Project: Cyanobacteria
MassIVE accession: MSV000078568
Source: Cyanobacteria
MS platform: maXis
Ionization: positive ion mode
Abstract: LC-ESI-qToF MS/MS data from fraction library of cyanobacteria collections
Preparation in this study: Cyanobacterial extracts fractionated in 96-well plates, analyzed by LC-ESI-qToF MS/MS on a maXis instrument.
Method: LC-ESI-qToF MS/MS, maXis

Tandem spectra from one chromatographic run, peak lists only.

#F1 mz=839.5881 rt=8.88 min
mz 101.940 intens 23
mz 226.956 intens 24
mz 251.018 intens 28
mz 254.217 intens 22
mz 269.131 intens 22
mz 277.078 intens 41
mz 343.146 intens 21
mz 420.163 intens 22
mz 420.371 intens 24
mz 432.330 intens 22
mz 446.107 intens 24
mz 480.354 intens 22
mz 494.263 intens 24
mz 496.301 intens 32
mz 510.308 intens 25
mz 511.293 intens 22
mz 513.180 intens 23
mz 534.259 intens 27
mz 536.289 intens 24
mz 557.230 intens 23
mz 579.213 intens 25
mz 582.256 intens 22
mz 611.337 intens 74
mz 686.159 intens 21
mz 704.511 intens 22
mz 797.494 intens 31
mz 836.625 intens 29
mz 837.597 intens 100

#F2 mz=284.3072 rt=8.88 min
mz 116.106 intens 57
mz 135.053 intens 48
mz 137.132 intens 68
mz 147.049 intens 55
mz 149.132 intens 57
mz 151.188 intens 48
mz 159.153 intens 68
mz 170.148 intens 65
mz 177.164 intens 51
mz 191.896 intens 46
mz 199.171 intens 55
mz 214.217 intens 100
mz 215.909 intens 44
mz 229.276 intens 49
mz 235.127 intens 54
mz 240.930 intens 55
mz 249.853 intens 49
mz 265.150 intens 54
mz 281.178 intens 45
mz 282.243 intens 51
mz 282.287 intens 57

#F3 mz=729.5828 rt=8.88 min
mz 101.060 intens 76
mz 157.043 intens 68
mz 177.116 intens 88
mz 191.125 intens 72
mz 266.159 intens 68
mz 323.132 intens 84
mz 343.142 intens 63
mz 374.857 intens 69
mz 378.294 intens 71
mz 384.311 intens 65
mz 385.119 intens 82
mz 392.205 intens 75
mz 476.314 intens 68
mz 483.412 intens 65
mz 525.385 intens 68
mz 574.235 intens 63
mz 587.522 intens 62
mz 595.495 intens 65
mz 622.259 intens 69
mz 656.233 intens 63
mz 662.463 intens 71
mz 666.177 intens 100
mz 674.504 intens 84
mz 701.862 intens 63
mz 726.498 intens 76
mz 727.480 intens 75
mz 727.539 intens 85
mz 727.577 intens 69

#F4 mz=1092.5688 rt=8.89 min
mz 136.110 intens 7
mz 226.945 intens 8
mz 372.234 intens 7
mz 423.769 intens 10
mz 480.917 intens 7
mz 492.270 intens 9
mz 533.253 intens 7
mz 535.274 intens 15
mz 536.276 intens 19
mz 537.291 intens 13
mz 538.278 intens 7
mz 542.034 intens 7
mz 549.329 intens 6
mz 556.992 intens 7
mz 557.142 intens 8
mz 557.251 intens 100
mz 557.314 intens 8
mz 558.260 intens 53
mz 559.265 intens 9
mz 560.273 intens 7
mz 579.214 intens 11
mz 607.444 intens 8
mz 623.312 intens 7
mz 642.156 intens 6
mz 678.443 intens 6
mz 812.375 intens 8
mz 825.120 intens 8
mz 1090.410 intens 8

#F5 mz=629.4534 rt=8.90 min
mz 141.018 intens 84
mz 200.133 intens 79
mz 202.089 intens 78
mz 265.163 intens 98
mz 286.304 intens 79
mz 288.927 intens 79
mz 304.792 intens 100
mz 314.200 intens 93
mz 315.224 intens 72
mz 325.182 intens 84
mz 331.230 intens 84
mz 384.283 intens 72
mz 399.416 intens 81
mz 410.300 intens 72
mz 419.185 intens 74
mz 467.402 intens 72
mz 496.465 intens 78
mz 499.156 intens 83
mz 526.115 intens 72
mz 533.445 intens 72
mz 551.427 intens 72
mz 608.440 intens 79
mz 626.339 intens 91
mz 626.426 intens 78
mz 626.511 intens 74
mz 627.373 intens 74
mz 627.455 intens 98
mz 627.513 intens 76

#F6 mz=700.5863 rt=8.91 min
mz 139.114 intens 49
mz 177.112 intens 41
mz 226.950 intens 46
mz 302.216 intens 41
mz 327.332 intens 42
mz 331.216 intens 43
mz 352.399 intens 43
mz 357.108 intens 48
mz 371.178 intens 43
mz 408.299 intens 42
mz 439.211 intens 44
mz 441.303 intens 47
mz 462.845 intens 48
mz 506.041 intens 42
mz 514.480 intens 45
mz 522.461 intens 44
mz 526.275 intens 45
mz 535.281 intens 41
mz 597.313 intens 60
mz 631.118 intens 45
mz 656.279 intens 53
mz 661.433 intens 46
mz 679.414 intens 43
mz 683.530 intens 100
mz 684.522 intens 47
mz 697.466 intens 48
mz 698.468 intens 57
mz 698.590 intens 56

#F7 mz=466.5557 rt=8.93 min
mz 97.099 intens 22
mz 105.071 intens 22
mz 106.076 intens 23
mz 143.087 intens 26
mz 169.964 intens 24
mz 190.110 intens 23
mz 190.902 intens 22
mz 198.082 intens 23
mz 228.093 intens 22
mz 233.180 intens 23
mz 243.286 intens 22
mz 282.273 intens 33
mz 295.191 intens 24
mz 302.211 intens 25
mz 329.144 intens 23
mz 343.245 intens 27
mz 363.374 intens 28
mz 396.342 intens 56
mz 397.359 intens 100
mz 398.354 intens 35
mz 418.300 intens 22
mz 426.271 intens 23
mz 437.251 intens 22
mz 443.654 intens 23
mz 451.791 intens 32
mz 456.316 intens 27
mz 463.375 intens 25
mz 464.430 intens 38

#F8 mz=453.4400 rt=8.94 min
mz 119.086 intens 56
mz 142.019 intens 61
mz 176.134 intens 47
mz 179.919 intens 48
mz 183.182 intens 43
mz 214.919 intens 47
mz 242.151 intens 83
mz 290.165 intens 47
mz 296.283 intens 51
mz 301.207 intens 36
mz 349.356 intens 48
mz 367.250 intens 84
mz 372.209 intens 48
mz 380.322 intens 41
mz 383.339 intens 47
mz 384.349 intens 44
mz 385.271 intens 42
mz 386.263 intens 59
mz 386.341 intens 61
mz 392.780 intens 68
mz 393.379 intens 57
mz 396.235 intens 43
mz 396.405 intens 69
mz 413.255 intens 100
mz 435.185 intens 63
mz 450.410 intens 41
mz 451.406 intens 68
mz 451.468 intens 52

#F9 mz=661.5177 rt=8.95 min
mz 97.029 intens 60
mz 265.097 intens 58
mz 282.252 intens 87
mz 290.019 intens 54
mz 301.181 intens 61
mz 307.207 intens 61
mz 314.207 intens 62
mz 373.259 intens 100
mz 418.421 intens 56
mz 481.400 intens 54
mz 489.388 intens 76
mz 505.582 intens 64
mz 536.329 intens 69
mz 550.344 intens 58
mz 578.136 intens 56
mz 586.500 intens 56
mz 590.329 intens 56
mz 594.720 intens 60
mz 600.056 intens 62
mz 613.608 intens 61
mz 617.415 intens 58
mz 618.380 intens 64
mz 628.283 intens 57
mz 652.149 intens 67
mz 658.493 intens 65
mz 659.305 intens 62
mz 659.422 intens 85
mz 659.485 intens 62

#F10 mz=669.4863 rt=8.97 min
mz 107.048 intens 65
mz 135.087 intens 71
mz 147.010 intens 98
mz 184.037 intens 86
mz 199.058 intens 76
mz 200.124 intens 68
mz 298.112 intens 71
mz 338.153 intens 67
mz 347.190 intens 79
mz 361.225 intens 78
mz 376.225 intens 67
mz 399.880 intens 94
mz 496.255 intens 76
mz 533.407 intens 65
mz 545.500 intens 71
mz 579.765 intens 81
mz 590.811 intens 68
mz 605.222 intens 65
mz 605.452 intens 65
mz 605.883 intens 71
mz 609.013 intens 67
mz 624.399 intens 75
mz 630.096 intens 73
mz 632.445 intens 73
mz 634.862 intens 71
mz 635.413 intens 70
mz 665.522 intens 71
mz 667.504 intens 100

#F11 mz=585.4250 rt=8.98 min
mz 110.084 intens 71
mz 140.142 intens 67
mz 145.902 intens 70
mz 147.113 intens 62
mz 169.129 intens 67
mz 185.149 intens 60
mz 226.953 intens 70
mz 235.132 intens 78
mz 251.232 intens 81
mz 255.821 intens 75
mz 304.194 intens 62
mz 322.034 intens 100
mz 322.184 intens 73
mz 352.249 intens 68
mz 368.299 intens 67
mz 369.255 intens 62
mz 384.329 intens 60
mz 402.080 intens 71
mz 419.347 intens 70
mz 437.218 intens 81
mz 519.297 intens 71
mz 520.441 intens 71
mz 546.271 intens 63
mz 553.501 intens 70
mz 582.296 intens 75
mz 582.477 intens 100
mz 582.567 intens 71
mz 583.482 intens 67

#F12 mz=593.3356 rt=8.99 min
mz 103.054 intens 9
mz 210.117 intens 10
mz 212.933 intens 8
mz 382.435 intens 9
mz 408.073 intens 10
mz 410.158 intens 8
mz 462.140 intens 11
mz 489.152 intens 18
mz 490.152 intens 17
mz 492.176 intens 15
mz 504.241 intens 9
mz 505.158 intens 11
mz 515.124 intens 9
mz 530.171 intens 8
mz 544.164 intens 11
mz 547.159 intens 12
mz 549.444 intens 8
mz 550.471 intens 9
mz 555.371 intens 8
mz 563.177 intens 9
mz 568.192 intens 10
mz 576.174 intens 10
mz 580.494 intens 9
mz 590.179 intens 10
mz 590.515 intens 19
mz 591.193 intens 100
mz 591.417 intens 13
mz 591.497 intens 12

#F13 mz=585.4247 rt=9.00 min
mz 105.070 intens 56
mz 106.087 intens 59
mz 149.095 intens 52
mz 158.962 intens 70
mz 160.095 intens 70
mz 217.074 intens 62
mz 249.060 intens 75
mz 252.261 intens 53
mz 305.184 intens 63
mz 305.253 intens 58
mz 327.240 intens 63
mz 334.241 intens 61
mz 387.750 intens 70
mz 427.266 intens 77
mz 427.381 intens 57
mz 460.329 intens 56
mz 470.384 intens 53
mz 477.164 intens 54
mz 489.169 intens 99
mz 491.734 intens 58
mz 502.036 intens 54
mz 505.386 intens 71
mz 514.496 intens 54
mz 547.393 intens 63
mz 566.386 intens 72
mz 582.288 intens 56
mz 582.465 intens 73
mz 583.397 intens 100

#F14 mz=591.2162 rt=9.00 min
mz 159.064 intens 53
mz 285.159 intens 43
mz 343.222 intens 46
mz 409.879 intens 44
mz 461.127 intens 57
mz 461.163 intens 61
mz 462.129 intens 51
mz 463.125 intens 47
mz 489.154 intens 91
mz 490.162 intens 59
mz 491.145 intens 57
mz 503.134 intens 65
mz 507.170 intens 51
mz 526.387 intens 46
mz 529.138 intens 70
mz 545.184 intens 100
mz 545.434 intens 43
mz 546.180 intens 41
mz 547.177 intens 70
mz 548.604 intens 43
mz 562.142 intens 45
mz 563.193 intens 57
mz 564.197 intens 53
mz 565.189 intens 41
mz 576.157 intens 57
mz 588.417 intens 64
mz 589.180 intens 43
mz 589.478 intens 43

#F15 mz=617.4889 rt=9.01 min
mz 172.108 intens 46
mz 179.111 intens 46
mz 227.099 intens 54
mz 228.168 intens 52
mz 231.112 intens 49
mz 250.140 intens 52
mz 263.121 intens 53
mz 268.087 intens 47
mz 272.974 intens 49
mz 290.145 intens 55
mz 290.986 intens 49
mz 310.074 intens 48
mz 319.108 intens 52
mz 381.287 intens 53
mz 385.176 intens 52
mz 400.425 intens 47
mz 443.453 intens 52
mz 473.333 intens 52
mz 513.878 intens 57
mz 533.269 intens 48
mz 545.592 intens 52
mz 586.177 intens 53
mz 595.808 intens 47
mz 614.442 intens 71
mz 614.560 intens 69
mz 615.246 intens 53
mz 615.430 intens 100
mz 615.502 intens 69

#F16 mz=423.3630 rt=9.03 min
mz 65.073 intens 57
mz 106.912 intens 80
mz 139.147 intens 72
mz 217.920 intens 67
mz 223.239 intens 54
mz 262.995 intens 74
mz 285.956 intens 66
mz 288.932 intens 70
mz 303.174 intens 74
mz 304.169 intens 74
mz 308.821 intens 57
mz 313.200 intens 67
mz 315.205 intens 57
mz 317.173 intens 69
mz 331.213 intens 64
mz 334.350 intens 61
mz 350.376 intens 64
mz 351.356 intens 64
mz 367.101 intens 82
mz 368.318 intens 95
mz 378.750 intens 69
mz 380.728 intens 77
mz 385.160 intens 82
mz 396.773 intens 87
mz 404.390 intens 61
mz 420.129 intens 66
mz 420.433 intens 100
mz 421.714 intens 67

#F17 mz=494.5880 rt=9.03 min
mz 95.084 intens 50
mz 144.044 intens 53
mz 200.194 intens 45
mz 226.948 intens 74
mz 269.889 intens 39
mz 313.219 intens 53
mz 314.817 intens 37
mz 327.730 intens 47
mz 337.213 intens 41
mz 356.888 intens 42
mz 361.392 intens 55
mz 369.266 intens 39
mz 372.348 intens 46
mz 379.386 intens 44
mz 397.729 intens 40
mz 411.901 intens 44
mz 413.344 intens 44
mz 419.041 intens 50
mz 424.349 intens 53
mz 437.355 intens 39
mz 439.385 intens 100
mz 465.408 intens 53
mz 467.226 intens 43
mz 469.293 intens 53
mz 491.422 intens 49
mz 492.133 intens 38
mz 492.441 intens 80
mz 492.554 intens 63

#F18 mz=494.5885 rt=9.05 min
mz 111.116 intens 45
mz 136.935 intens 51
mz 165.126 intens 55
mz 173.134 intens 42
mz 222.216 intens 41
mz 226.012 intens 43
mz 226.949 intens 88
mz 259.130 intens 48
mz 301.804 intens 40
mz 313.096 intens 48
mz 323.217 intens 40
mz 340.254 intens 40
mz 349.349 intens 47
mz 351.364 intens 40
mz 356.930 intens 41
mz 396.401 intens 47
mz 397.270 intens 59
mz 401.298 intens 53
mz 429.668 intens 51
mz 437.776 intens 50
mz 439.377 intens 100
mz 444.246 intens 40
mz 461.809 intens 53
mz 482.746 intens 40
mz 491.343 intens 67
mz 491.433 intens 61
mz 491.655 intens 54
mz 492.444 intens 71

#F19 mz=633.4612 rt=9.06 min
mz 142.936 intens 5
mz 158.962 intens 8
mz 211.125 intens 5
mz 226.954 intens 7
mz 257.125 intens 6
mz 260.198 intens 6
mz 278.284 intens 6
mz 291.166 intens 6
mz 394.288 intens 6
mz 395.130 intens 5
mz 416.328 intens 7
mz 459.205 intens 5
mz 476.225 intens 7
mz 477.219 intens 9
mz 487.054 intens 6
mz 498.168 intens 7
mz 515.237 intens 9
mz 522.226 intens 14
mz 531.239 intens 18
mz 532.245 intens 7
mz 533.254 intens 12
mz 536.245 intens 6
mz 551.266 intens 100
mz 552.268 intens 27
mz 559.229 intens 9
mz 630.437 intens 9
mz 631.433 intens 6
mz 631.481 intens 8

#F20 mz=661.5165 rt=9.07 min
mz 100.110 intens 12
mz 142.931 intens 12
mz 217.148 intens 11
mz 249.161 intens 11
mz 265.133 intens 11
mz 289.183 intens 11
mz 323.353 intens 11
mz 333.248 intens 11
mz 382.786 intens 13
mz 466.349 intens 11
mz 521.339 intens 11
mz 525.370 intens 12
mz 533.292 intens 11
mz 537.298 intens 12
mz 538.272 intens 15
mz 546.197 intens 12
mz 554.485 intens 11
mz 593.198 intens 13
mz 615.440 intens 11
mz 627.367 intens 13
mz 631.371 intens 15
mz 641.514 intens 18
mz 642.297 intens 11
mz 658.476 intens 14
mz 658.528 intens 15
mz 659.281 intens 100
mz 659.395 intens 16
mz 659.465 intens 17

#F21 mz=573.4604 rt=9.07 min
mz 90.972 intens 47
mz 185.976 intens 41
mz 194.949 intens 52
mz 224.879 intens 41
mz 231.978 intens 45
mz 253.271 intens 43
mz 257.125 intens 45
mz 261.136 intens 42
mz 262.173 intens 43
mz 268.227 intens 49
mz 274.005 intens 41
mz 277.143 intens 41
mz 278.221 intens 44
mz 293.129 intens 44
mz 357.193 intens 44
mz 368.196 intens 48
mz 373.266 intens 53
mz 383.218 intens 61
mz 450.426 intens 45
mz 467.403 intens 47
mz 470.506 intens 43
mz 509.875 intens 45
mz 533.214 intens 41
mz 533.522 intens 42
mz 553.426 intens 49
mz 554.401 intens 94
mz 558.542 intens 44
mz 571.447 intens 100

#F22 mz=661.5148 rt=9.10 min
mz 218.932 intens 24
mz 226.946 intens 24
mz 233.159 intens 23
mz 285.284 intens 34
mz 291.194 intens 26
mz 362.274 intens 23
mz 362.926 intens 23
mz 389.234 intens 25
mz 389.289 intens 32
mz 406.438 intens 23
mz 425.163 intens 25
mz 461.394 intens 25
mz 485.259 intens 23
mz 512.456 intens 34
mz 526.160 intens 24
mz 529.250 intens 35
mz 538.203 intens 27
mz 547.296 intens 24
mz 555.232 intens 23
mz 576.439 intens 25
mz 581.197 intens 24
mz 596.664 intens 24
mz 596.699 intens 27
mz 642.245 intens 24
mz 658.489 intens 39
mz 659.281 intens 100
mz 659.385 intens 38
mz 659.514 intens 28

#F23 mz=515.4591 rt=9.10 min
mz 105.070 intens 31
mz 124.118 intens 25
mz 143.086 intens 29
mz 147.031 intens 35
mz 156.027 intens 24
mz 187.123 intens 26
mz 207.222 intens 27
mz 258.125 intens 23
mz 292.891 intens 24
mz 296.160 intens 29
mz 304.204 intens 24
mz 341.238 intens 26
mz 349.360 intens 24
mz 377.396 intens 26
mz 431.403 intens 30
mz 434.339 intens 29
mz 439.379 intens 100
mz 440.381 intens 34
mz 440.420 intens 27
mz 453.391 intens 32
mz 454.413 intens 33
mz 493.816 intens 24
mz 497.427 intens 48
mz 498.430 intens 27
mz 508.766 intens 24
mz 512.323 intens 24
mz 513.328 intens 42
mz 513.417 intens 36

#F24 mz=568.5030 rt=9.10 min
mz 118.093 intens 21
mz 177.108 intens 58
mz 182.136 intens 21
mz 187.120 intens 23
mz 224.238 intens 21
mz 226.947 intens 32
mz 229.140 intens 21
mz 251.160 intens 22
mz 256.978 intens 21
mz 285.193 intens 21
mz 294.928 intens 25
mz 305.202 intens 32
mz 309.196 intens 21
mz 333.198 intens 22
mz 336.223 intens 25
mz 358.334 intens 22
mz 362.931 intens 38
mz 406.077 intens 26
mz 472.715 intens 25
mz 489.403 intens 22
mz 498.902 intens 24
mz 500.149 intens 22
mz 501.421 intens 21
mz 532.508 intens 22
mz 550.517 intens 22
mz 551.454 intens 100
mz 552.456 intens 55
mz 565.416 intens 24

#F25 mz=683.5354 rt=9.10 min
mz 171.102 intens 22
mz 226.149 intens 16
mz 289.227 intens 16
mz 300.170 intens 19
mz 370.216 intens 16
mz 433.203 intens 17
mz 479.232 intens 16
mz 491.311 intens 17
mz 504.427 intens 20
mz 510.453 intens 23
mz 519.436 intens 29
mz 521.413 intens 19
mz 593.344 intens 16
mz 617.464 intens 16
mz 618.463 intens 34
mz 619.449 intens 16
mz 619.495 intens 22
mz 637.482 intens 16
mz 638.495 intens 27
mz 657.619 intens 19
mz 663.470 intens 43
mz 664.485 intens 16
mz 665.497 intens 36
mz 666.710 intens 16
mz 671.740 intens 19
mz 680.513 intens 18
mz 681.352 intens 31
mz 681.490 intens 100

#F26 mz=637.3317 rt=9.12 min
mz 259.257 intens 8
mz 309.195 intens 9
mz 477.221 intens 16
mz 477.259 intens 17
mz 478.226 intens 9
mz 487.232 intens 9
mz 489.270 intens 8
mz 494.266 intens 8
mz 515.246 intens 9
mz 522.219 intens 10
mz 523.279 intens 9
mz 531.236 intens 17
mz 533.259 intens 21
mz 549.248 intens 8
mz 550.255 intens 18
mz 551.264 intens 100
mz 552.263 intens 52
mz 553.267 intens 14
mz 560.244 intens 11
mz 561.442 intens 9
mz 573.436 intens 11
mz 581.424 intens 10
mz 595.243 intens 10
mz 616.466 intens 8
mz 619.299 intens 16
mz 634.415 intens 10
mz 635.418 intens 15
mz 635.506 intens 10

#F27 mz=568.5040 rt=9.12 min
mz 105.067 intens 23
mz 138.139 intens 23
mz 207.210 intens 22
mz 226.959 intens 28
mz 237.236 intens 25
mz 250.258 intens 26
mz 257.974 intens 22
mz 265.246 intens 28
mz 266.109 intens 22
mz 278.281 intens 24
mz 301.212 intens 27
mz 303.219 intens 27
mz 305.198 intens 37
mz 306.201 intens 22
mz 327.199 intens 28
mz 387.382 intens 24
mz 405.191 intens 24
mz 430.910 intens 31
mz 493.289 intens 24
mz 533.506 intens 24
mz 536.292 intens 27
mz 549.429 intens 24
mz 550.511 intens 29
mz 551.447 intens 51
mz 552.462 intens 42
mz 565.444 intens 33
mz 566.428 intens 31
mz 566.461 intens 100

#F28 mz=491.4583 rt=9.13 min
mz 105.070 intens 60
mz 149.129 intens 64
mz 150.090 intens 56
mz 151.121 intens 46
mz 159.107 intens 46
mz 200.138 intens 49
mz 213.165 intens 48
mz 237.120 intens 53
mz 242.277 intens 48
mz 247.160 intens 61
mz 254.136 intens 54
mz 288.923 intens 51
mz 321.287 intens 60
mz 348.742 intens 47
mz 349.225 intens 56
mz 364.854 intens 53
mz 369.235 intens 49
mz 381.287 intens 55
mz 421.407 intens 55
mz 423.362 intens 71
mz 426.131 intens 61
mz 427.772 intens 52
mz 430.865 intens 47
mz 450.311 intens 48
mz 479.554 intens 55
mz 489.107 intens 78
mz 489.296 intens 47
mz 489.391 intens 100

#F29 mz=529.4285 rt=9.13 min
mz 142.940 intens 68
mz 149.133 intens 69
mz 189.151 intens 57
mz 206.148 intens 55
mz 212.147 intens 58
mz 277.097 intens 64
mz 365.292 intens 55
mz 372.344 intens 68
mz 397.376 intens 80
mz 402.658 intens 59
mz 411.283 intens 57
mz 415.391 intens 62
mz 416.815 intens 65
mz 417.384 intens 59
mz 419.253 intens 55
mz 446.257 intens 72
mz 459.160 intens 55
mz 460.218 intens 89
mz 467.286 intens 57
mz 468.422 intens 68
mz 478.147 intens 62
mz 498.403 intens 72
mz 507.276 intens 58
mz 508.415 intens 61
mz 514.925 intens 74
mz 523.870 intens 73
mz 526.428 intens 64
mz 526.499 intens 100

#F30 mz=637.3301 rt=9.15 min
mz 137.133 intens 13
mz 159.004 intens 13
mz 226.951 intens 34
mz 258.144 intens 13
mz 265.276 intens 15
mz 278.185 intens 13
mz 288.720 intens 13
mz 329.054 intens 13
mz 338.292 intens 13
mz 352.249 intens 13
mz 355.262 intens 14
mz 403.394 intens 13
mz 435.202 intens 13
mz 449.438 intens 19
mz 477.223 intens 15
mz 478.259 intens 20
mz 507.241 intens 14
mz 515.248 intens 15
mz 531.239 intens 13
mz 533.250 intens 20
mz 534.267 intens 22
mz 549.253 intens 16
mz 551.266 intens 100
mz 552.266 intens 62
mz 553.478 intens 13
mz 559.233 intens 24
mz 560.248 intens 21
mz 635.514 intens 18

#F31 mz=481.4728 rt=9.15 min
mz 105.072 intens 54
mz 108.874 intens 35
mz 190.138 intens 40
mz 219.182 intens 35
mz 229.035 intens 41
mz 238.108 intens 33
mz 262.231 intens 37
mz 279.108 intens 41
mz 281.057 intens 40
mz 282.199 intens 34
mz 290.128 intens 43
mz 305.285 intens 37
mz 324.360 intens 35
mz 362.172 intens 39
mz 367.357 intens 34
mz 373.255 intens 32
mz 374.752 intens 35
mz 381.292 intens 38
mz 382.416 intens 41
mz 411.371 intens 100
mz 412.378 intens 43
mz 416.860 intens 34
mz 433.257 intens 35
mz 457.167 intens 44
mz 465.378 intens 35
mz 479.343 intens 36
mz 479.437 intens 79
mz 479.764 intens 41

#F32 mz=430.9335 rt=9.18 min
mz 115.074 intens 38
mz 199.997 intens 33
mz 200.037 intens 30
mz 211.172 intens 31
mz 212.797 intens 27
mz 216.140 intens 38
mz 226.951 intens 100
mz 230.795 intens 29
mz 297.013 intens 32
mz 297.082 intens 29
mz 311.292 intens 37
mz 359.767 intens 34
mz 362.917 intens 31
mz 363.361 intens 20
mz 365.247 intens 31
mz 377.265 intens 31
mz 387.262 intens 30
mz 393.376 intens 32
mz 396.247 intens 39
mz 398.302 intens 29
mz 411.748 intens 33
mz 417.186 intens 31
mz 421.245 intens 32
mz 429.314 intens 26
mz 429.425 intens 24

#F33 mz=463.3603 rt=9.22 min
mz 113.091 intens 56
mz 177.091 intens 73
mz 184.884 intens 69
mz 214.260 intens 51
mz 215.252 intens 58
mz 239.151 intens 59
mz 241.094 intens 70
mz 242.288 intens 58
mz 308.011 intens 59
mz 312.840 intens 70
mz 313.333 intens 68
mz 321.295 intens 54
mz 338.364 intens 65
mz 350.287 intens 65
mz 384.767 intens 76
mz 394.174 intens 68
mz 397.365 intens 55
mz 399.344 intens 66
mz 403.363 intens 54
mz 405.420 intens 63
mz 405.793 intens 83
mz 411.397 intens 62
mz 425.299 intens 56
mz 435.996 intens 59
mz 445.362 intens 76
mz 446.355 intens 54
mz 461.206 intens 100
mz 461.483 intens 61

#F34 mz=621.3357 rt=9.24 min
mz 434.213 intens 3
mz 435.246 intens 2
mz 447.218 intens 3
mz 448.225 intens 4
mz 462.243 intens 3
mz 463.249 intens 3
mz 477.070 intens 2
mz 484.958 intens 2
mz 489.268 intens 6
mz 490.267 intens 3
mz 492.247 intens 2
mz 506.235 intens 7
mz 507.271 intens 8
mz 517.256 intens 9
mz 519.861 intens 2
mz 522.597 intens 2
mz 533.262 intens 3
mz 534.260 intens 3
mz 535.270 intens 100
mz 536.274 intens 37
mz 536.474 intens 2
mz 537.277 intens 7
mz 604.457 intens 2
mz 617.464 intens 4
mz 618.465 intens 10
mz 619.030 intens 3
mz 619.414 intens 2
mz 619.469 intens 3

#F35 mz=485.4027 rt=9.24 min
mz 105.073 intens 27
mz 175.082 intens 21
mz 190.998 intens 23
mz 230.133 intens 20
mz 233.186 intens 19
mz 257.269 intens 19
mz 282.865 intens 24
mz 296.132 intens 25
mz 317.362 intens 21
mz 332.261 intens 24
mz 353.719 intens 23
mz 360.852 intens 24
mz 377.195 intens 22
mz 378.392 intens 23
mz 389.360 intens 24
mz 400.048 intens 19
mz 412.382 intens 41
mz 414.722 intens 24
mz 417.162 intens 20
mz 423.404 intens 21
mz 457.214 intens 19
mz 460.348 intens 19
mz 464.358 intens 22
mz 473.832 intens 19
mz 482.279 intens 20
mz 482.454 intens 100
mz 483.358 intens 25
mz 483.459 intens 89

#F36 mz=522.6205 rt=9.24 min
mz 109.061 intens 41
mz 120.085 intens 34
mz 124.110 intens 35
mz 137.068 intens 36
mz 137.096 intens 35
mz 142.938 intens 100
mz 143.935 intens 40
mz 166.089 intens 42
mz 175.151 intens 44
mz 202.086 intens 34
mz 207.027 intens 43
mz 249.183 intens 38
mz 249.211 intens 35
mz 268.205 intens 35
mz 270.315 intens 54
mz 271.316 intens 38
mz 310.959 intens 39
mz 375.697 intens 39
mz 429.854 intens 46
mz 437.410 intens 39
mz 445.371 intens 36
mz 454.346 intens 39
mz 458.245 intens 36
mz 477.244 intens 45
mz 505.110 intens 53
mz 519.456 intens 43
mz 520.479 intens 56
mz 520.593 intens 79

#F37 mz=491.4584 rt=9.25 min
mz 103.052 intens 56
mz 105.068 intens 67
mz 149.068 intens 70
mz 191.144 intens 75
mz 215.170 intens 63
mz 220.859 intens 55
mz 220.927 intens 52
mz 223.214 intens 100
mz 231.182 intens 52
mz 242.278 intens 70
mz 247.164 intens 55
mz 249.199 intens 68
mz 284.313 intens 53
mz 306.333 intens 53
mz 310.836 intens 62
mz 318.664 intens 52
mz 339.124 intens 75
mz 349.040 intens 55
mz 349.338 intens 60
mz 356.916 intens 77
mz 381.292 intens 68
mz 386.874 intens 71
mz 425.389 intens 66
mz 464.156 intens 60
mz 471.791 intens 63
mz 476.805 intens 71
mz 488.372 intens 68
mz 489.809 intens 75

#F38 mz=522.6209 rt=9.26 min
mz 54.030 intens 39
mz 88.863 intens 40
mz 109.101 intens 36
mz 142.938 intens 90
mz 177.118 intens 37
mz 194.077 intens 46
mz 195.007 intens 40
mz 251.135 intens 37
mz 270.312 intens 84
mz 275.198 intens 100
mz 295.214 intens 35
mz 343.223 intens 48
mz 388.848 intens 37
mz 400.705 intens 35
mz 444.490 intens 34
mz 445.212 intens 37
mz 456.351 intens 37
mz 458.155 intens 40
mz 476.387 intens 40
mz 479.260 intens 79
mz 479.377 intens 45
mz 479.948 intens 50
mz 503.317 intens 36
mz 507.420 intens 37
mz 507.477 intens 36
mz 519.471 intens 45
mz 520.382 intens 55
mz 520.577 intens 69

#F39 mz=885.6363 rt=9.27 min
mz 90.982 intens 3
mz 104.008 intens 3
mz 144.939 intens 4
mz 164.107 intens 3
mz 265.247 intens 3
mz 290.210 intens 3
mz 305.118 intens 3
mz 318.195 intens 3
mz 348.204 intens 3
mz 360.787 intens 3
mz 412.286 intens 4
mz 446.313 intens 3
mz 454.292 intens 100
mz 454.431 intens 3
mz 455.296 intens 38
mz 455.390 intens 3
mz 456.300 intens 12
mz 522.596 intens 4
mz 551.855 intens 3
mz 661.535 intens 3
mz 680.487 intens 3
mz 726.948 intens 3
mz 812.731 intens 3
mz 879.640 intens 3
mz 881.586 intens 4
mz 882.571 intens 4
mz 882.624 intens 4
mz 883.642 intens 3

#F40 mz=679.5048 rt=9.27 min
mz 139.034 intens 44
mz 140.052 intens 34
mz 153.127 intens 37
mz 187.131 intens 50
mz 207.165 intens 35
mz 208.151 intens 38
mz 242.111 intens 35
mz 368.216 intens 39
mz 386.283 intens 37
mz 478.083 intens 38
mz 505.425 intens 61
mz 506.424 intens 35
mz 530.341 intens 38
mz 558.749 intens 35
mz 563.435 intens 46
mz 565.443 intens 56
mz 566.451 intens 52
mz 635.446 intens 73
mz 659.326 intens 35
mz 661.463 intens 100
mz 662.464 intens 91
mz 663.480 intens 81
mz 664.487 intens 56
mz 676.423 intens 36
mz 676.479 intens 42
mz 676.878 intens 35
mz 677.442 intens 48
mz 677.596 intens 37

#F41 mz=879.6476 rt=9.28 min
mz 114.086 intens 5
mz 159.087 intens 7
mz 179.132 intens 5
mz 180.085 intens 6
mz 200.947 intens 4
mz 262.173 intens 5
mz 264.191 intens 7
mz 268.185 intens 5
mz 277.223 intens 5
mz 278.208 intens 5
mz 288.916 intens 5
mz 294.935 intens 5
mz 311.187 intens 4
mz 330.239 intens 14
mz 382.272 intens 5
mz 412.286 intens 5
mz 419.258 intens 5
mz 420.024 intens 6
mz 437.381 intens 5
mz 441.202 intens 5
mz 454.292 intens 100
mz 462.237 intens 4
mz 488.162 intens 5
mz 536.312 intens 6
mz 627.781 intens 5
mz 694.787 intens 6
mz 788.276 intens 6
mz 877.621 intens 6

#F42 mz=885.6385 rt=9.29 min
mz 278.202 intens 1
mz 330.236 intens 2
mz 454.292 intens 100
mz 455.297 intens 26
mz 456.296 intens 5
mz 523.596 intens 1

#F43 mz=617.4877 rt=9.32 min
mz 166.156 intens 12
mz 187.123 intens 9
mz 216.193 intens 11
mz 259.204 intens 10
mz 285.109 intens 9
mz 322.985 intens 9
mz 328.246 intens 9
mz 335.192 intens 10
mz 398.902 intens 11
mz 416.268 intens 9
mz 467.394 intens 9
mz 475.128 intens 9
mz 489.260 intens 9
mz 490.513 intens 10
mz 533.253 intens 30
mz 535.269 intens 100
mz 535.353 intens 11
mz 536.274 intens 75
mz 537.286 intens 25
mz 554.476 intens 10
mz 597.380 intens 9
mz 601.491 intens 9
mz 614.480 intens 11
mz 615.245 intens 16
mz 615.403 intens 16
mz 615.465 intens 13
mz 615.589 intens 16
mz 615.949 intens 9

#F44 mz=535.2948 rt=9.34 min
mz 130.105 intens 24
mz 237.163 intens 23
mz 255.172 intens 25
mz 256.169 intens 20
mz 371.788 intens 20
mz 406.222 intens 29
mz 422.856 intens 20
mz 433.200 intens 42
mz 434.204 intens 22
mz 434.245 intens 36
mz 435.253 intens 100
mz 436.255 intens 24
mz 447.215 intens 60
mz 448.218 intens 44
mz 448.261 intens 20
mz 461.233 intens 43
mz 461.279 intens 26
mz 463.257 intens 22
mz 464.279 intens 26
mz 490.230 intens 21
mz 506.235 intens 38
mz 507.270 intens 72
mz 508.271 intens 43
mz 509.291 intens 28
mz 532.472 intens 23
mz 533.254 intens 72
mz 533.461 intens 33
mz 533.504 intens 24

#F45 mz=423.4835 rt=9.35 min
mz 138.139 intens 44
mz 139.107 intens 40
mz 144.078 intens 48
mz 145.100 intens 32
mz 152.893 intens 37
mz 221.919 intens 41
mz 226.947 intens 38
mz 254.073 intens 39
mz 260.140 intens 33
mz 267.293 intens 36
mz 282.116 intens 40
mz 288.918 intens 100
mz 309.234 intens 35
mz 311.268 intens 38
mz 312.227 intens 33
mz 313.188 intens 32
mz 331.206 intens 48
mz 343.201 intens 37
mz 357.077 intens 33
mz 360.183 intens 35
mz 379.925 intens 37
mz 395.230 intens 35
mz 407.385 intens 34
mz 408.314 intens 35
mz 420.441 intens 37
mz 421.237 intens 38
mz 421.281 intens 38
mz 421.437 intens 35

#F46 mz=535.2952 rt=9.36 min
mz 60.916 intens 14
mz 121.902 intens 14
mz 190.036 intens 14
mz 200.126 intens 18
mz 255.166 intens 35
mz 256.173 intens 15
mz 271.212 intens 23
mz 380.177 intens 14
mz 433.194 intens 14
mz 433.244 intens 28
mz 435.250 intens 30
mz 447.214 intens 51
mz 448.218 intens 23
mz 457.984 intens 14
mz 463.288 intens 37
mz 464.215 intens 15
mz 505.252 intens 19
mz 506.236 intens 18
mz 507.272 intens 77
mz 508.277 intens 19
mz 509.285 intens 16
mz 520.252 intens 15
mz 520.613 intens 21
mz 530.280 intens 15
mz 532.475 intens 17
mz 533.255 intens 100
mz 533.455 intens 16
mz 533.468 intens 29

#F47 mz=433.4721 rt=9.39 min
mz 120.081 intens 41
mz 152.111 intens 62
mz 159.079 intens 69
mz 160.085 intens 56
mz 162.010 intens 47
mz 171.128 intens 41
mz 177.097 intens 54
mz 178.097 intens 57
mz 189.168 intens 54
mz 225.163 intens 47
mz 226.953 intens 88
mz 227.951 intens 38
mz 236.208 intens 41
mz 293.289 intens 40
mz 294.210 intens 44
mz 354.205 intens 40
mz 362.350 intens 47
mz 363.370 intens 36
mz 364.378 intens 91
mz 374.201 intens 51
mz 377.395 intens 77
mz 400.280 intens 70
mz 401.286 intens 62
mz 403.798 intens 52
mz 420.281 intens 45
mz 431.267 intens 38
mz 431.330 intens 48
mz 431.431 intens 100

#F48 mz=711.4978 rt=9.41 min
mz 107.050 intens 76
mz 139.103 intens 54
mz 153.075 intens 59
mz 183.102 intens 56
mz 234.190 intens 61
mz 246.014 intens 54
mz 267.124 intens 66
mz 270.923 intens 54
mz 295.140 intens 54
mz 306.898 intens 58
mz 313.262 intens 65
mz 397.191 intens 59
mz 519.385 intens 64
mz 537.393 intens 73
mz 537.456 intens 58
mz 591.437 intens 60
mz 595.417 intens 66
mz 596.416 intens 61
mz 615.307 intens 55
mz 622.363 intens 72
mz 656.457 intens 56
mz 673.507 intens 62
mz 690.367 intens 99
mz 694.457 intens 79
mz 696.383 intens 60
mz 708.415 intens 56
mz 708.505 intens 99
mz 709.533 intens 100

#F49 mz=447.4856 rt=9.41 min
mz 109.101 intens 41
mz 135.057 intens 55
mz 178.090 intens 47
mz 210.143 intens 40
mz 236.132 intens 48
mz 304.129 intens 40
mz 307.315 intens 84
mz 313.276 intens 48
mz 356.938 intens 56
mz 357.212 intens 45
mz 377.288 intens 53
mz 377.389 intens 74
mz 379.910 intens 41
mz 381.287 intens 36
mz 391.393 intens 48
mz 392.777 intens 51
mz 398.990 intens 45
mz 426.350 intens 60
mz 429.054 intens 40
mz 436.532 intens 43
mz 444.342 intens 41
mz 445.250 intens 54
mz 445.335 intens 44
mz 445.449 intens 100

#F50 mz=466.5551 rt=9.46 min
mz 72.908 intens 72
mz 147.092 intens 79
mz 158.961 intens 69
mz 165.085 intens 100
mz 172.077 intens 69
mz 181.121 intens 79
mz 219.144 intens 72
mz 242.286 intens 90
mz 248.304 intens 82
mz 264.990 intens 75
mz 277.309 intens 69
mz 342.666 intens 82
mz 348.219 intens 72
mz 356.295 intens 69
mz 359.865 intens 79
mz 383.312 intens 79
mz 383.729 intens 90
mz 390.287 intens 69
mz 397.352 intens 85
mz 398.356 intens 75
mz 399.353 intens 69
mz 409.292 intens 90
mz 417.958 intens 80
mz 418.243 intens 75
mz 427.356 intens 72
mz 432.400 intens 79
mz 444.254 intens 71
mz 453.252 intens 82

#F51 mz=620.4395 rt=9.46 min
mz 123.114 intens 35
mz 133.080 intens 31
mz 144.937 intens 34
mz 231.215 intens 28
mz 263.121 intens 52
mz 264.291 intens 29
mz 275.192 intens 25
mz 289.132 intens 26
mz 297.140 intens 29
mz 306.887 intens 30
mz 307.190 intens 26
mz 308.370 intens 25
mz 347.180 intens 32
mz 377.199 intens 25
mz 379.227 intens 27
mz 397.377 intens 25
mz 420.395 intens 31
mz 481.134 intens 33
mz 522.606 intens 25
mz 535.265 intens 100
mz 536.282 intens 34
mz 600.429 intens 25
mz 607.374 intens 27
mz 609.421 intens 29
mz 617.362 intens 25
mz 617.875 intens 31
mz 618.430 intens 62
mz 618.472 intens 71
